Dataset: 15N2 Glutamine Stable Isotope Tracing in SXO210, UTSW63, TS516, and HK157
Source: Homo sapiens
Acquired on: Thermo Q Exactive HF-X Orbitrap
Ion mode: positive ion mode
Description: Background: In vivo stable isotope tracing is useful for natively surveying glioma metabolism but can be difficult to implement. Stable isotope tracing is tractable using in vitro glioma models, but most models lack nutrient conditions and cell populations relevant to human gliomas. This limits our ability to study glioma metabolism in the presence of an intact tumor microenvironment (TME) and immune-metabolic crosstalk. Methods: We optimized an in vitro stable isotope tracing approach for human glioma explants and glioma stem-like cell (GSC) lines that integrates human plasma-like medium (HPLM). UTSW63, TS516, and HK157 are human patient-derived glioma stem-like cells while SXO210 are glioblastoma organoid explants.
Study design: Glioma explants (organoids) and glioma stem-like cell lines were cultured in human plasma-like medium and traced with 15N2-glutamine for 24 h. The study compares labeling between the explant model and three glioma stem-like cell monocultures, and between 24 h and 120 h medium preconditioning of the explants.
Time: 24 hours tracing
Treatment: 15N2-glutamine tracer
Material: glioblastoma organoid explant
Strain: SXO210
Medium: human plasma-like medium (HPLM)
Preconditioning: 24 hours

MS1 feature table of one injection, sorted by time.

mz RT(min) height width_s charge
379.304 3.28 8.3e4 19 -
212.112 3.28 7.4e4 9 -
454.372 3.28 7.1e4 21 -
132.065 3.28 6.4e4 7 -
212.038 3.30 1.6e5 57 -
81.988 3.30 1.3e5 39 -
335.278 3.30 1.2e5 14 -
398.326 3.30 8.4e4 14 -
747.607 3.30 8.0e4 37 -
525.372 3.30 6.9e4 24 -
438.377 3.32 1.3e5 58 -
577.517 3.32 9.8e4 22 -
79.990 3.32 8.4e4 7 -
186.185 3.32 6.9e4 13 -
370.294 3.34 2.3e5 26 -
231.142 3.34 2.1e5 42 -
429.373 3.34 2.1e5 34 -
546.398 3.34 1.5e5 29 -
361.204 3.34 1.1e5 18 -
550.627 3.34 7.9e4 15 -
529.412 3.34 7.8e4 13 -
98.984 3.34 7.4e4 14 -
321.262 3.34 7.0e4 13 -
616.461 3.36 1.8e5 26 -
763.597 3.36 1.2e5 32 -
372.099 3.36 1.1e5 7 -
372.309 3.36 1.0e5 29 -
123.080 3.36 9.9e4 15 -
498.398 3.36 9.4e4 30 -
125.082 3.36 9.0e4 27 -
148.100 3.36 8.3e4 10 -
209.164 3.36 7.1e4 11 -
484.382 3.38 2.4e5 50 -
290.268 3.38 1.8e5 43 -
660.487 3.38 1.6e5 57 -
330.314 3.38 1.0e5 15 -
212.070 3.38 7.7e4 11 -
157.133 3.38 6.3e4 5 -
77.817 3.38 5.8e4 10 -
170.081 3.38 4.9e4 8 -
360.200 3.40 5.3e5 19 -
212.101 3.40 3.2e5 53 -
572.435 3.40 2.3e5 48 -
95.085 3.40 1.9e5 23 -
383.216 3.40 1.8e5 13 -
272.294 3.40 1.7e5 29 -
143.081 3.40 1.5e5 15 -
109.101 3.40 1.5e5 47 -
344.227 3.40 9.7e4 30 -
283.174 3.40 8.8e4 38 -
445.184 3.42 2.1e5 14 -
131.089 3.42 1.7e5 8 -
426.341 3.42 1.4e5 47 -
343.198 3.42 1.0e5 18 -
105.070 3.42 9.4e4 9 -
212.119 3.42 7.3e4 9 -
346.330 3.43 3.2e5 45 -
388.225 3.43 2.7e5 46 -
704.514 3.43 1.6e5 18 -
151.096 3.43 1.0e5 50 -
200.164 3.43 9.8e4 18 -
416.213 3.43 6.5e4 11 -
244.190 3.45 8.5e5 15 1
198.079 3.45 4.2e5 15 -
266.172 3.45 2.2e5 6 -
444.367 3.45 1.7e5 8 -
309.126 3.45 1.7e5 15 -
189.113 3.45 1.7e5 23 -
403.359 3.45 1.7e5 37 -
194.997 3.45 1.6e5 31 -
119.085 3.45 1.4e5 17 -
744.551 3.45 1.2e5 39 -
191.092 3.45 9.6e4 22 -
512.414 3.45 8.4e4 10 -
556.441 3.45 6.9e4 7 -
396.180 3.45 6.4e4 9 -
122.096 3.47 3.8e5 59 -
466.327 3.47 3.6e5 19 1
497.341 3.47 2.9e5 24 -
221.169 3.47 2.8e5 27 2
250.093 3.47 2.5e5 37 -
198.185 3.47 2.1e5 11 -
284.221 3.47 2.0e5 15 -
194.117 3.47 1.5e5 19 -
462.210 3.47 1.5e5 19 -
242.174 3.47 1.3e5 7 -
338.160 3.47 1.1e5 11 -
75.100 3.47 7.7e4 21 -
297.082 3.47 7.2e4 9 -
163.147 3.47 6.5e4 11 -
449.326 3.47 6.1e4 10 -
167.092 3.47 6.0e4 14 -
209.153 3.47 5.8e4 13 -
271.318 3.49 6.2e5 67 -
274.164 3.49 3.2e5 17 -
227.116 3.49 3.0e5 18 -
104.107 3.49 2.8e5 16 -
502.372 3.49 2.4e5 27 1
216.159 3.49 2.3e5 14 -
343.294 3.49 2.2e5 18 -
208.169 3.49 2.1e5 31 -
81.045 3.49 1.7e5 9 -
231.123 3.49 1.6e5 23 -
470.368 3.49 1.6e5 9 -
685.389 3.49 1.5e5 14 -
134.071 3.49 1.5e5 23 -
81.070 3.49 1.4e5 21 -
705.588 3.49 1.4e5 8 -
382.315 3.49 1.4e5 56 -
111.091 3.49 1.3e5 21 -
240.231 3.49 1.1e5 26 -
570.456 3.49 1.1e5 26 -
400.243 3.49 1.0e5 13 -
229.199 3.49 9.0e4 14 -
300.180 3.49 8.2e4 22 -
424.361 3.49 8.1e4 13 -
77.862 3.49 6.2e4 15 -
452.393 3.49 6.2e4 15 -
117.065 3.49 5.6e4 10 -
304.289 3.51 2.9e5 10 -
310.200 3.51 2.5e5 32 -
98.071 3.51 1.9e5 26 -
239.148 3.51 1.8e5 17 -
541.346 3.51 1.7e5 24 1
464.312 3.51 1.7e5 17 -
442.351 3.51 1.5e5 22 -
89.071 3.51 1.5e5 17 -
193.133 3.51 1.5e5 27 -
128.070 3.51 1.1e5 16 -
106.065 3.51 9.7e4 15 -
753.586 3.51 8.4e4 15 -
142.086 3.51 7.8e4 6 -
168.068 3.51 7.8e4 9 -
634.450 3.51 7.0e4 8 -
398.325 3.51 6.8e4 8 -
459.349 3.51 6.1e4 8 -
198.148 3.53 3.8e5 14 -
482.322 3.53 2.2e5 15 1
416.336 3.53 1.5e5 15 -
180.174 3.53 8.2e4 13 -
207.123 3.55 7.4e5 66 -
125.090 3.55 2.9e5 29 -
558.419 3.55 1.7e5 58 -
229.140 3.55 1.4e5 21 -
438.296 3.55 9.5e4 16 -
300.201 3.55 8.9e4 38 -
227.103 3.55 8.2e4 17 -
427.313 3.55 7.7e4 9 -
617.465 3.55 7.7e4 10 -
230.174 3.59 1.7e5 19 -
110.071 3.59 1.2e5 40 -
815.694 3.59 9.5e4 26 -
271.165 3.59 7.8e4 14 -
126.091 3.59 6.0e4 18 -
91.054 3.61 6.2e5 36 -
271.177 3.61 4.6e5 9 2
246.205 3.61 4.3e5 45 -
104.016 3.61 3.2e5 13 -
84.081 3.61 1.9e5 18 -
257.149 3.61 1.7e5 25 -
212.153 3.61 1.6e5 58 -
214.179 3.61 1.6e5 14 -
194.153 3.61 1.5e5 23 -
388.252 3.61 1.4e5 11 -
309.104 3.61 1.2e5 17 -
136.112 3.61 1.1e5 7 -
182.190 3.61 1.0e5 27 -
262.110 3.61 9.3e4 19 -
170.117 3.61 8.7e4 7 -
178.986 3.61 8.2e4 8 -
208.127 3.61 7.5e4 23 -
107.085 3.61 7.1e4 9 -
338.289 3.61 6.9e4 15 -
87.044 3.63 2.5e5 25 -
74.097 3.63 2.1e5 21 -
243.099 3.63 1.8e5 7 -
227.112 3.63 1.5e5 7 -
328.211 3.63 1.3e5 40 -
77.817 3.63 6.8e4 19 -
212.602 3.64 2.7e5 7 2
101.071 3.64 2.6e5 44 -
96.922 3.64 1.7e5 23 -
304.314 3.64 1.4e5 9 -
490.284 3.64 1.3e5 18 -
454.292 3.64 7.3e4 14 -
227.129 3.66 6.2e5 22 2
209.041 3.66 4.6e5 17 -
227.186 3.66 3.2e5 11 -
212.164 3.66 2.7e5 15 -
446.258 3.66 2.2e5 14 -
414.319 3.66 2.1e5 33 -
169.133 3.66 1.9e5 23 -
792.564 3.66 1.8e5 40 -
226.619 3.66 1.5e5 15 -
213.112 3.66 1.5e5 19 -
219.108 3.66 1.3e5 14 -
505.219 3.66 1.3e5 14 -
227.149 3.66 1.1e5 15 -
258.169 3.66 1.1e5 5 -
300.470 3.66 1.0e5 22 -
